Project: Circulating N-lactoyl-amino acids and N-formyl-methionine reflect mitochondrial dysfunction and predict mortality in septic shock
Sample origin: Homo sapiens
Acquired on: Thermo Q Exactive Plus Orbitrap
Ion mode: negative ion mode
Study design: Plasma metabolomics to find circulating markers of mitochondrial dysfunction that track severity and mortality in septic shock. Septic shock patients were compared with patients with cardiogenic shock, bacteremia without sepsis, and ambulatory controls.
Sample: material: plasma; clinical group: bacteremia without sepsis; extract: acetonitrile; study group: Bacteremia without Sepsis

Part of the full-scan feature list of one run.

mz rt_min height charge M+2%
691.194 5.81 1.7e5 - -
280.979 5.81 1.6e5 - -
70.451 5.81 1.1e5 - -
537.017 5.83 6.2e5 - -
809.022 5.83 4.3e5 - -
686.018 5.83 4.1e5 - -
850.024 5.83 3.7e5 - -
821.504 5.83 3.1e5 - -
576.998 5.83 3.1e5 - -
932.025 5.83 3.0e5 - -
944.007 5.83 2.6e5 - -
701.024 5.83 2.6e5 - -
741.005 5.83 2.5e5 - -
345.004 5.83 1.8e5 - -
82.114 5.83 1.5e5 - -
117.259 5.83 1.4e5 - -
88.563 5.83 1.2e5 - -
862.004 5.85 4.7e5 - -
838.043 5.85 3.6e5 - -
594.990 5.85 3.1e5 - -
768.522 5.85 2.1e5 - -
123.026 5.85 1.7e5 - -
140.108 5.87 6.0e5 - -
141.935 5.87 5.8e5 - -
97.027 5.87 3.9e5 - -
799.047 5.87 2.7e5 - -
469.002 5.87 2.5e5 - -
577.059 5.89 5.0e5 - -
661.041 5.89 4.4e5 - -
128.005 5.89 3.2e5 - -
93.010 5.89 1.1e5 - -
128.035 5.91 6.5e5 - -
801.086 5.91 5.3e5 - -
743.045 5.91 3.4e5 - -
124.999 5.93 2.4e5 - -
140.897 5.93 2.3e5 - -
174.037 5.93 2.1e5 - -
879.546 5.93 2.1e5 - -
318.069 5.95 6.5e5 - -
258.047 5.95 5.1e5 - -
124.006 5.95 2.0e5 - -
657.499 5.97 5.3e5 - -
596.054 5.97 4.8e5 - -
599.064 5.97 4.3e5 - -
340.051 5.97 3.4e5 - -
422.054 5.97 2.9e5 - -
172.033 5.97 2.8e5 - -
293.034 5.97 2.6e5 - -
838.543 5.97 2.4e5 - -
681.068 5.97 2.4e5 - -
292.011 5.97 1.5e5 - -
117.259 5.97 1.3e5 - -
208.020 5.99 3.8e5 - -
106.986 5.99 3.7e5 - -
211.030 5.99 3.6e5 - -
678.057 5.99 2.3e5 - -
715.006 5.99 1.8e5 - -
114.020 5.99 1.8e5 - -
96.009 5.99 1.6e5 - -
763.069 5.99 1.4e5 - -
72.009 5.99 1.3e5 - -
377.056 6.01 4.5e5 - -
295.052 6.01 4.3e5 - -
113.036 6.01 2.9e5 - -
226.028 6.01 2.2e5 - -
494.995 6.01 2.0e5 - -
676.993 6.02 1.6e5 - -
123.026 6.02 1.3e5 - -
404.044 6.02 1.0e5 - -
606.971 6.04 3.4e5 - -
223.131 6.04 3.0e5 - -
305.200 6.04 2.9e5 - -
126.017 6.04 2.3e5 - -
553.013 6.06 3.8e5 - -
554.040 6.06 2.6e5 - -
171.028 6.06 2.3e5 - -
387.280 6.06 1.6e5 - -
802.953 6.08 3.0e5 - -
222.911 6.08 1.8e5 - -
179.038 6.10 6.4e5 - -
332.035 6.10 6.3e5 - -
141.934 6.10 5.2e5 - -
250.081 6.10 4.9e5 - -
168.078 6.10 3.6e5 - -
496.041 6.10 2.6e5 - -
286.974 6.10 2.5e5 - -
304.849 6.10 1.9e5 - -
102.056 6.10 1.6e5 - -
223.058 6.10 1.4e5 - -
565.969 6.12 3.1e5 - -
141.042 6.14 6.1e5 - -
533.992 6.14 5.4e5 - -
553.989 6.14 4.5e5 - -
868.925 6.14 2.0e5 - -
140.963 6.16 6.5e5 - -
155.033 6.16 3.6e5 - -
966.959 6.16 2.4e5 - -
140.987 6.16 2.3e5 - -
700.955 6.16 1.9e5 - -
950.928 6.16 1.6e5 - -
82.114 6.16 1.5e5 - -
803.963 6.18 5.4e5 - -
108.007 6.18 2.4e5 - -
329.988 6.18 2.3e5 - -
595.492 6.18 2.0e5 - -
768.020 6.20 6.0e5 - -
308.031 6.20 3.9e5 - -
860.995 6.20 3.8e5 - -
763.463 6.20 3.4e5 - -
897.509 6.20 2.6e5 - -
183.014 6.20 2.3e5 - -
328.000 6.20 2.1e5 - -
741.956 6.20 1.7e5 - -
331.000 6.20 1.7e5 - -
701.024 6.20 1.6e5 - -
88.563 6.20 1.5e5 - -
778.992 6.22 6.8e5 - -
616.497 6.22 6.2e5 - -
635.992 6.22 5.9e5 - -
832.984 6.22 5.8e5 2 -
698.500 6.22 5.0e5 - -
821.504 6.22 4.9e5 2 -
850.024 6.22 4.6e5 - -
575.496 6.22 4.5e5 - -
727.019 6.22 4.4e5 - -
914.987 6.22 4.4e5 - -
223.006 6.22 4.4e5 - -
739.501 6.22 4.0e5 - -
79.451 6.22 3.8e5 - -
856.944 6.22 3.7e5 - -
304.844 6.22 3.4e5 - -
920.045 6.22 3.3e5 - -
222.908 6.22 3.2e5 - -
96.759 6.22 2.9e5 - -
891.025 6.22 2.8e5 - -
967.967 6.22 2.8e5 - -
73.002 6.22 2.5e5 - -
117.259 6.22 1.8e5 - -
657.499 6.24 6.0e5 - -
873.985 6.24 5.4e5 2 -
688.974 6.24 4.5e5 - -
721.959 6.24 4.1e5 - -
512.987 6.24 3.0e5 - -
97.027 6.24 2.8e5 - -
504.972 6.24 2.8e5 - -
884.956 6.24 2.7e5 - -
587.476 6.24 2.7e5 - -
223.038 6.24 2.6e5 - -
289.012 6.24 2.5e5 - -
140.009 6.24 1.8e5 - -
70.451 6.24 1.3e5 - -
647.973 6.25 4.3e5 - -
81.991 6.25 4.3e5 - -
413.171 6.25 4.2e5 - -
545.973 6.25 4.1e5 - -
639.956 6.25 3.8e5 - -
815.944 6.25 2.4e5 - -
131.035 6.25 1.3e5 - -
100.986 6.27 6.8e5 - -
598.955 6.27 4.9e5 - -
434.949 6.27 2.0e5 - -
168.078 6.29 6.3e5 - -
118.051 6.29 3.2e5 - -
87.009 6.29 1.8e5 - -
215.033 6.29 1.8e5 - -
176.044 6.29 1.7e5 - -
76.970 6.29 1.6e5 - -
96.009 6.29 1.5e5 - -
112.986 6.29 1.3e5 - -
74.025 6.29 9.6e4 - -
95.981 6.29 6.1e4 - -
347.003 6.31 5.7e5 1 34
581.045 6.31 5.4e5 1 -
166.984 6.31 3.8e5 - -
174.088 6.31 2.6e5 - -
457.031 6.31 2.2e5 1 -
621.037 6.31 1.8e5 - -
131.083 6.31 1.7e5 - -
158.939 6.31 1.5e5 - -
128.035 6.31 1.3e5 - -
368.987 6.31 1.2e5 - -
605.006 6.31 1.2e5 - -
152.046 6.31 1.2e5 - -
357.030 6.31 9.6e4 - -
293.176 6.31 9.5e4 - -
221.067 6.31 8.6e4 - -
515.016 6.31 8.3e4 - -
523.003 6.31 8.3e4 - -
113.036 6.31 7.7e4 - -
562.995 6.31 6.8e4 - -
199.170 6.31 6.6e4 - -
172.998 6.31 6.4e4 - -
710.970 6.31 6.4e4 - -
103.022 6.31 5.1e4 - -
242.985 6.31 4.4e4 - -
693.059 6.33 6.2e5 - -
261.073 6.33 5.7e5 - -
147.030 6.33 4.0e5 - -
351.009 6.33 3.6e5 1 18
190.036 6.33 3.4e5 - -
395.056 6.33 3.4e5 - -
431.023 6.33 3.0e5 - -
135.027 6.33 2.6e5 - -
157.523 6.33 2.6e5 - -
78.265 6.33 2.1e5 - -
117.016 6.33 2.1e5 - -
201.026 6.33 2.0e5 - -
539.034 6.33 2.0e5 1 -
733.052 6.33 1.3e5 - -
247.094 6.33 1.2e5 - -
102.056 6.33 1.1e5 - -
175.072 6.33 1.0e5 - -
153.999 6.33 9.8e4 - -
90.019 6.33 9.4e4 - -
110.009 6.33 9.2e4 - -
433.013 6.33 9.1e4 - -
228.024 6.33 9.0e4 - -
160.062 6.33 8.9e4 - -
391.002 6.33 7.1e4 - -
191.056 6.33 3.8e4 - -
130.051 6.33 3.8e4 - -
96.978 6.33 3.5e4 - -
73.030 6.35 5.1e5 1 -
389.126 6.35 1.4e5 - -
129.056 6.35 8.8e4 - -
157.994 6.35 6.2e4 - -
197.093 6.35 5.0e4 - -
116.025 6.35 4.3e4 - -
90.028 6.35 4.3e4 - -
102.038 6.35 3.3e4 - -
155.066 6.37 6.7e5 - -
195.051 6.37 3.9e5 - -
80.012 6.37 1.4e5 - -
141.037 6.37 9.7e4 - -
93.046 6.37 8.8e4 - -
96.970 6.37 6.9e4 - -
644.999 6.37 6.1e4 - -
727.002 6.37 5.2e4 - -
102.020 6.37 3.3e4 - -
120.017 6.37 3.2e4 - -
215.994 6.37 2.8e4 - -
109.041 6.39 8.9e4 - -
122.036 6.39 3.7e4 - -
127.001 6.41 5.6e5 - -
270.943 6.41 2.1e5 - -
450.980 6.41 1.7e5 - -
182.989 6.41 1.6e5 - -
144.976 6.41 1.6e5 - -
114.933 6.41 1.5e5 - -
127.948 6.41 9.1e4 - -
72.993 6.41 8.5e4 - -
126.905 6.41 7.6e4 - -
376.907 6.41 5.8e4 - -
126.031 6.41 3.8e4 - -
329.988 6.41 3.8e4 - -
487.931 6.41 3.5e4 - -
157.087 6.41 3.2e4 - -
138.020 6.41 2.8e4 - -
662.908 6.41 2.6e4 - -
255.060 6.43 4.7e5 1 -
255.048 6.43 2.5e5 1 16
352.946 6.43 2.0e5 - -
140.960 6.43 1.7e5 - -
277.042 6.43 1.6e5 - -
248.973 6.43 1.5e5 - -
516.952 6.43 1.4e5 - -
188.939 6.43 1.2e5 - -
310.935 6.43 1.1e5 - -
392.939 6.43 9.9e4 - -
103.004 6.43 8.1e4 - -
540.913 6.43 7.5e4 - -
90.010 6.43 7.2e4 - -
458.910 6.43 6.9e4 - -
228.932 6.43 6.5e4 - -
220.945 6.43 6.3e4 - -
622.916 6.43 6.1e4 - -
556.944 6.43 6.0e4 - -
638.948 6.43 3.9e4 - -
337.051 6.43 3.4e4 - -
290.993 6.43 3.2e4 - -
158.970 6.43 3.2e4 - -
580.906 6.43 3.1e4 - -
507.216 6.43 3.1e4 - -
411.991 6.43 2.8e4 - -
239.040 6.43 2.7e4 - -
130.041 6.43 2.4e4 - -
353.150 6.45 6.1e5 - -
73.030 6.45 5.2e5 - -
185.076 6.45 4.1e5 - -
285.990 6.45 2.3e5 - -
105.038 6.45 2.2e5 - -
229.094 6.45 2.0e5 - -
118.041 6.45 1.2e5 - -
178.072 6.45 8.7e4 - -
474.941 6.45 8.7e4 - -
335.139 6.45 8.5e4 - -
352.146 6.45 8.1e4 - -
288.998 6.45 7.2e4 - -
359.045 6.45 6.9e4 - -
123.049 6.45 6.3e4 - -
149.055 6.45 5.5e4 - -
384.951 6.45 3.6e4 - -
145.051 6.45 3.1e4 - -
171.041 6.45 2.6e4 - -
144.066 6.45 2.5e4 - -
413.171 6.47 2.6e5 - -
368.976 6.47 2.6e5 - -
182.032 6.47 2.5e5 1 -
508.219 6.47 2.4e5 1 -
416.145 6.47 2.0e5 - -
262.955 6.47 8.9e4 - -
435.153 6.47 8.7e4 - -
598.955 6.47 7.5e4 - -
114.980 6.47 6.9e4 - -
499.219 6.47 5.4e4 - -
82.954 6.47 4.7e4 - -
646.877 6.47 4.2e4 - -
184.073 6.47 3.4e4 - -
564.875 6.47 3.2e4 - -
118.005 6.47 3.1e4 - -
204.913 6.47 3.0e4 - -
89.043 6.47 2.9e4 - -
412.167 6.47 2.8e4 - -
107.025 6.47 2.6e4 - -
130.931 6.47 2.6e4 - -
498.903 6.47 2.5e4 - -
416.900 6.47 2.4e4 - -
96.959 6.49 5.3e5 - -
196.994 6.49 1.3e5 - -
193.035 6.49 9.9e4 - -
302.948 6.49 5.6e4 - -
183.016 6.49 4.8e4 - -
286.917 6.49 4.2e4 - -
101.981 6.49 3.7e4 - -
112.015 6.49 2.4e4 - -
129.031 6.49 2.4e4 - -
365.988 6.51 7.6e4 - -
318.020 6.51 6.3e4 - -
368.920 6.51 3.0e4 - -
110.036 6.51 2.9e4 - -
274.105 6.53 3.4e5 1 -
167.021 6.53 5.8e4 - -
143.108 6.53 5.8e4 - -
346.902 6.53 5.5e4 - -
123.902 6.53 4.5e4 - -
264.899 6.53 3.1e4 - -
135.971 6.53 2.7e4 - -
92.975 6.53 2.5e4 - -
116.935 6.53 2.4e4 - -
88.988 6.55 6.3e5 - -
190.036 6.55 5.8e5 - -
260.873 6.55 5.3e5 - -
238.892 6.55 5.0e5 - -
282.948 6.55 3.4e5 - -
98.965 6.55 3.3e5 - -
97.960 6.55 3.2e5 - -
342.877 6.55 2.9e5 - -
240.938 6.55 2.6e5 - -
114.934 6.55 1.9e5 - -
142.051 6.55 1.8e5 - -
411.021 6.55 1.5e5 - -
120.938 6.55 1.4e5 - -
143.916 6.55 1.4e5 1 -
240.871 6.55 1.2e5 - -
79.958 6.55 1.2e5 - -
382.869 6.55 1.1e5 - -
238.870 6.55 9.1e4 - -
180.943 6.55 8.7e4 - -
115.004 6.55 8.6e4 - -
234.872 6.55 8.6e4 - -
237.871 6.55 8.4e4 - -
424.880 6.55 8.3e4 - -
236.078 6.55 8.1e4 - -
433.002 6.55 7.4e4 - -
136.953 6.55 6.6e4 - -
99.926 6.55 6.6e4 - -
106.041 6.55 6.5e4 - -
111.009 6.55 6.3e4 - -
202.941 6.55 6.2e4 - -
454.985 6.55 5.8e4 - -
134.916 6.55 5.8e4 - -
448.841 6.55 5.7e4 - -
242.873 6.55 5.1e4 - -
114.936 6.55 5.0e4 - -
276.847 6.55 4.9e4 - -
236.871 6.55 4.7e4 - -
239.872 6.55 4.5e4 - -
192.912 6.55 4.5e4 - -
88.004 6.55 4.1e4 - -
210.972 6.55 4.0e4 - -
158.935 6.55 3.9e4 - -
476.967 6.55 3.7e4 - -
136.028 6.55 3.5e4 - -
92.044 6.55 3.3e4 - -
256.912 6.55 3.1e4 - -
126.020 6.55 2.4e4 - -
322.941 6.58 1.6e5 - -
117.929 6.58 1.3e5 - -
306.910 6.58 1.2e5 - -
195.906 6.58 1.1e5 - -
